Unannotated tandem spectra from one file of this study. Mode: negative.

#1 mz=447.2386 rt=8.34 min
m/z	rel. int.
445.2436	55
447.2390	1000

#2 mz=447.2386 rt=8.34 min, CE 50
m/z	rel. int.
59.0130	12
194.0464	12
447.2380	1000

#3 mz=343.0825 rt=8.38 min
m/z	rel. int.
343.0824	1000

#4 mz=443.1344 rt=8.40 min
m/z	rel. int.
443.1341	1000

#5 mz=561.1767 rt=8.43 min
m/z	rel. int.
561.1773	1000

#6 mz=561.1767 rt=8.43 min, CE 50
m/z	rel. int.
119.0506	52
145.0293	177
163.0413	149
175.0422	64
219.0662	33
249.0893	55
252.0799	57
264.0784	39
279.0656	31
293.0820	90
323.0926	171
324.0973	32
397.1313	68
413.1278	24
531.1672	1000
532.1689	312
543.1528	121
543.1685	771
543.1911	80
544.1682	310
561.1758	421

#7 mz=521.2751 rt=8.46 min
m/z	rel. int.
521.2750	1000

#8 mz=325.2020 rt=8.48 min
m/z	rel. int.
325.2019	1000

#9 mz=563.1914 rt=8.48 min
m/z	rel. int.
563.1915	1000

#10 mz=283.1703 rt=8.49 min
m/z	rel. int.
281.1711	24
283.1703	1000

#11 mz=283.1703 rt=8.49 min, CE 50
m/z	rel. int.
283.1705	1000

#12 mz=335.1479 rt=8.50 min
m/z	rel. int.
331.1546	28
335.1488	1000

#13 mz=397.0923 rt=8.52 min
m/z	rel. int.
393.0965	26
397.0919	1000

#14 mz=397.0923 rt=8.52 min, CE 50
m/z	rel. int.
223.0748	10
224.0481	22
252.0421	32
253.0472	12
267.0682	22
268.0384	37
283.0622	36
283.0792	16
284.0619	11
296.0292	38
311.0580	68
311.0664	11
339.0471	11
367.0451	248
368.0455	41
382.0692	854
383.0713	138
397.0923	1000

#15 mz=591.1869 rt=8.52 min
m/z	rel. int.
591.1862	1000

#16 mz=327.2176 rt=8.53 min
m/z	rel. int.
327.2173	1000

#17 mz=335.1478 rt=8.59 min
m/z	rel. int.
335.1501	1000

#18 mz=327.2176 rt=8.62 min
m/z	rel. int.
327.2178	1000

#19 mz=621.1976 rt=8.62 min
m/z	rel. int.
579.1871	1000
580.1913	354
581.1938	103
582.1965	24

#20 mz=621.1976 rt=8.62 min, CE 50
m/z	rel. int.
134.0362	27
193.0505	57
353.1008	27
591.1901	382
603.1875	495
604.1895	27
621.1973	1000

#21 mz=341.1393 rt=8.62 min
m/z	rel. int.
341.1385	1000

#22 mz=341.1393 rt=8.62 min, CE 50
m/z	rel. int.
253.1595	457
284.0711	44
341.1389	1000

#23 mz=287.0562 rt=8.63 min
m/z	rel. int.
287.0562	1000

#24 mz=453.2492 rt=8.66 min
m/z	rel. int.
301.1816	1000
302.1837	180

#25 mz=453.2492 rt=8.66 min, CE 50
m/z	rel. int.
72.9934	81
75.0090	62
130.9997	360
453.2496	1000

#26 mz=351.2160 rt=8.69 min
m/z	rel. int.
329.2337	1000
330.2372	198
331.2285	11
331.2401	29

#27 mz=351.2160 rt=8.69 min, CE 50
m/z	rel. int.
165.1245	260
203.1061	809
219.1022	279
221.1177	827
233.1156	1000
249.1120	490
250.1146	277
315.1930	188
335.2249	247
338.0878	279
351.2155	691

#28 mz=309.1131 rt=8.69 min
m/z	rel. int.
309.1134	1000

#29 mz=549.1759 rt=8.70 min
m/z	rel. int.
549.1760	1000

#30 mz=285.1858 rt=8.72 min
m/z	rel. int.
285.1856	1000
